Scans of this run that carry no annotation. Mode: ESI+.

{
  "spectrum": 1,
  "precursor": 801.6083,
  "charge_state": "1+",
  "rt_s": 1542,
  "data": [[86.0970, 6], [93.0710, 2], [124.9650, 2], [184.0551, 100], [185.0500, 21], [186.0420, 14], [187.0690, 4], [385.3040, 7], [386.3680, 9], [417.2200, 3]]
}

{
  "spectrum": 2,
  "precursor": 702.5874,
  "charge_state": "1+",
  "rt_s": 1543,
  "data": [[86.0890, 3], [104.0320, 2], [124.9420, 2], [184.0280, 100], [185.0550, 14], [256.2000, 4], [302.3740, 3], [504.5180, 2], [522.6080, 38], [540.5660, 6]]
}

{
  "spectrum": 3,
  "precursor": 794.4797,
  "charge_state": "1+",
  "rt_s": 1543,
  "data": [[98.0440, 4], [126.0840, 14], [183.9990, 100], [186.0040, 2], [490.4311, 3], [508.4360, 23], [526.3690, 3], [589.6300, 3], [611.6110, 13], [735.5450, 3]]
}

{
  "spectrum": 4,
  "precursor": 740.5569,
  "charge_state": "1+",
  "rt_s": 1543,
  "data": [[70.9690, 2], [95.0750, 2], [124.9670, 3], [184.0910, 100], [185.0381, 27], [186.0820, 12], [203.1541, 2], [313.2501, 11], [599.6160, 31], [681.5720, 4]]
}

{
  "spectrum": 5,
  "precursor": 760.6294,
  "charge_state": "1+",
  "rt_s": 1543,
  "data": [[125.0520, 2], [184.0700, 100], [184.9970, 31], [186.0181, 12]]
}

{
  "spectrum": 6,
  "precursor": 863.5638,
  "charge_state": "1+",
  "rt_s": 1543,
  "data": [[104.0701, 12], [184.0860, 100], [305.9861, 55], [368.9371, 12], [521.4400, 12], [522.5461, 22], [532.2790, 12], [604.4830, 35], [757.3541, 12], [796.6290, 14]]
}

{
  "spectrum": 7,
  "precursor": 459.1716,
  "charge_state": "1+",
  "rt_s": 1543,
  "data": [[149.0260, 52], [159.0230, 100], [167.0600, 26], [221.9790, 33], [225.0450, 35], [226.0750, 37], [239.2720, 30], [240.0140, 32], [299.9650, 35], [383.3120, 88]]
}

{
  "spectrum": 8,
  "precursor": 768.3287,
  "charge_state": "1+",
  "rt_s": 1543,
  "data": [[125.1320, 3], [184.1680, 100], [184.9840, 34], [186.0080, 13]]
}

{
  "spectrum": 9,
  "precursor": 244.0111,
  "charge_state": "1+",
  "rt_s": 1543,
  "data": [[55.0080, 15], [69.0161, 64], [83.1001, 25], [97.0430, 19], [101.0570, 11], [109.1470, 11], [111.1050, 14], [114.9540, 100], [141.1021, 11], [161.9770, 11]]
}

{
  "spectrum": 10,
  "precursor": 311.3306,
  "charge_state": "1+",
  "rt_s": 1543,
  "data": [[56.9631, 13], [68.9970, 7], [71.0480, 6], [73.0960, 20], [85.0420, 6], [91.0780, 17], [221.1070, 79], [225.0791, 39], [227.0890, 10], [239.0621, 100]]
}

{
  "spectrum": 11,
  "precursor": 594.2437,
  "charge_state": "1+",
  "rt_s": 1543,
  "data": [[148.9390, 57], [184.0891, 48], [223.2070, 100], [225.0511, 76], [297.1211, 87], [298.9630, 66], [400.9170, 68], [484.2770, 85], [543.3730, 46], [561.3810, 73]]
}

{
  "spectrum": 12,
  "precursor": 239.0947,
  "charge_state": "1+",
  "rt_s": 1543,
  "data": [[56.9240, 42], [59.0240, 27], [72.9200, 50], [90.9840, 45], [96.9970, 27], [148.1850, 24], [158.1020, 22], [184.1770, 23], [195.2320, 24], [222.0990, 100]]
}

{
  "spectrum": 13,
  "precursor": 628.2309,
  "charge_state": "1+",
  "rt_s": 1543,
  "data": [[71.0660, 20], [221.0811, 28], [223.1040, 21], [225.0730, 40], [239.0491, 41], [241.0950, 23], [295.1910, 23], [297.0780, 25], [570.4861, 21], [626.5840, 100]]
}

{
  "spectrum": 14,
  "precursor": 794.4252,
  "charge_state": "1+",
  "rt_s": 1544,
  "data": [[87.0530, 34], [94.9580, 1], [97.9670, 2], [183.9830, 100], [490.3970, 1], [508.4170, 11], [526.3970, 1], [589.5980, 3], [611.5940, 11], [735.6250, 3]]
}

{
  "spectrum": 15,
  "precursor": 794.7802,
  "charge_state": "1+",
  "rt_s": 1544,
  "data": [[97.0090, 1], [98.9341, 3], [182.9870, 8], [183.8130, 100], [490.4540, 1], [508.4740, 9], [526.3460, 1], [589.6320, 2], [611.5660, 8], [735.5900, 2]]
}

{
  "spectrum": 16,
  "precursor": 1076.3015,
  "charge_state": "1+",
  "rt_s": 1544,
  "data": [[222.9171, 47], [285.0091, 31], [302.0351, 31], [354.7601, 25], [356.0300, 100], [356.8590, 46], [359.1080, 43], [360.2670, 36], [361.1250, 62], [630.9730, 28]]
}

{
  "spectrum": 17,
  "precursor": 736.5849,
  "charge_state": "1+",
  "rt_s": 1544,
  "data": [[95.0770, 4], [104.1401, 5], [146.9241, 41], [184.0201, 100], [185.0280, 14], [186.1270, 8], [590.5590, 25], [611.5170, 4], [612.5781, 71], [736.5880, 28]]
}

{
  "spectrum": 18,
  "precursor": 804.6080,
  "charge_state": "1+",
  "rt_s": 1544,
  "data": [[86.0981, 7], [124.9430, 3], [146.9270, 4], [184.1490, 100], [185.0600, 14], [551.3571, 1], [600.5620, 2], [621.5430, 2], [622.5110, 22], [746.5730, 6]]
}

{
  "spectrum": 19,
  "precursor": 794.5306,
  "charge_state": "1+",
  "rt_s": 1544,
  "data": [[124.9930, 2], [184.0851, 100], [185.0150, 35], [186.0201, 22], [186.9881, 3]]
}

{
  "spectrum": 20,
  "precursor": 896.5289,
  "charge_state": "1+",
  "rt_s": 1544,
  "data": [[83.0861, 14], [184.1010, 43], [242.0310, 21], [259.9550, 14], [285.9441, 22], [308.0050, 32], [421.1451, 12], [460.1820, 9], [490.3911, 100], [713.4680, 29]]
}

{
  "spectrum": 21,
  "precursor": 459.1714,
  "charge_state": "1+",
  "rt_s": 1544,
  "data": [[149.0270, 75], [150.9410, 51], [159.0050, 55], [167.0970, 62], [222.9531, 100], [225.0220, 98], [226.2430, 47], [227.1430, 99], [298.9531, 46], [301.0120, 94]]
}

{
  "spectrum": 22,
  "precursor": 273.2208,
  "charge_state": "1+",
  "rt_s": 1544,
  "data": [[57.0860, 87], [67.0820, 44], [71.0281, 55], [95.1030, 100], [97.0371, 59], [148.0650, 52], [150.8821, 50], [162.0100, 45], [173.0630, 39], [175.1170, 42]]
}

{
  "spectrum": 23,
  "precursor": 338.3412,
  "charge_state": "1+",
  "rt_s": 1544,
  "data": [[54.9490, 52], [56.9500, 85], [68.9910, 68], [83.0081, 66], [100.0830, 100], [111.1121, 69], [182.0611, 59], [210.0430, 78], [283.2141, 72], [284.0821, 52]]
}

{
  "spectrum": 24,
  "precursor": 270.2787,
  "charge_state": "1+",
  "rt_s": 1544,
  "data": [[54.9081, 37], [57.0360, 13], [68.9731, 7], [71.0181, 4], [81.0031, 5], [83.0621, 9], [94.9910, 4], [97.1011, 5], [99.0240, 100], [107.0390, 4]]
}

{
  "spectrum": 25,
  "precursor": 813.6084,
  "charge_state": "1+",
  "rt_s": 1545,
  "data": [[86.1040, 6], [125.0280, 2], [184.0101, 100], [185.0750, 33], [186.0941, 21], [187.0771, 3]]
}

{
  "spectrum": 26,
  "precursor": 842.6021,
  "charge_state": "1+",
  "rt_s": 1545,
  "data": [[81.0930, 6], [83.0551, 9], [86.0881, 24], [97.0581, 12], [111.1450, 7], [146.9151, 32], [184.0480, 25], [637.6201, 28], [659.6320, 58], [783.5541, 100]]
}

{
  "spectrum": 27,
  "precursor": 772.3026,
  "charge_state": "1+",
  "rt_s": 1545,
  "data": [[87.0640, 16], [87.9540, 13], [183.8890, 100], [312.3150, 1], [492.3810, 2], [502.4051, 2], [510.3521, 6], [589.5991, 2]]
}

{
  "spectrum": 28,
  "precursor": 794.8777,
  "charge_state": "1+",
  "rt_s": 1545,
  "data": [[86.8830, 35], [88.1180, 28], [104.8990, 2], [183.9180, 100], [508.4141, 8], [526.4420, 1], [589.6021, 3], [611.5460, 12], [735.5740, 4]]
}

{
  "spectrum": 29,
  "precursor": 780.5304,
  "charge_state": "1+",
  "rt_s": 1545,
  "data": [[71.0400, 2], [86.0940, 16], [124.9581, 2], [146.9720, 25], [162.9231, 2], [184.0600, 100], [184.9750, 2], [575.5601, 17], [597.5970, 55], [721.5480, 27]]
}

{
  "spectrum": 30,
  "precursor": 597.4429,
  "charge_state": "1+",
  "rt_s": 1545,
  "data": [[81.0070, 5], [83.0791, 4], [95.1181, 7], [97.0360, 4], [109.1260, 5], [121.0890, 6], [337.2950, 9], [429.2130, 8], [485.2940, 96], [541.4880, 100]]
}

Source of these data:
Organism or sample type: Homo sapiens
Instrument: Orbitrap Eclipse
This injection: material: plasma (NIST SRM 1950 reference material); method: MS/MS in quadrupole linear ion trap
Project: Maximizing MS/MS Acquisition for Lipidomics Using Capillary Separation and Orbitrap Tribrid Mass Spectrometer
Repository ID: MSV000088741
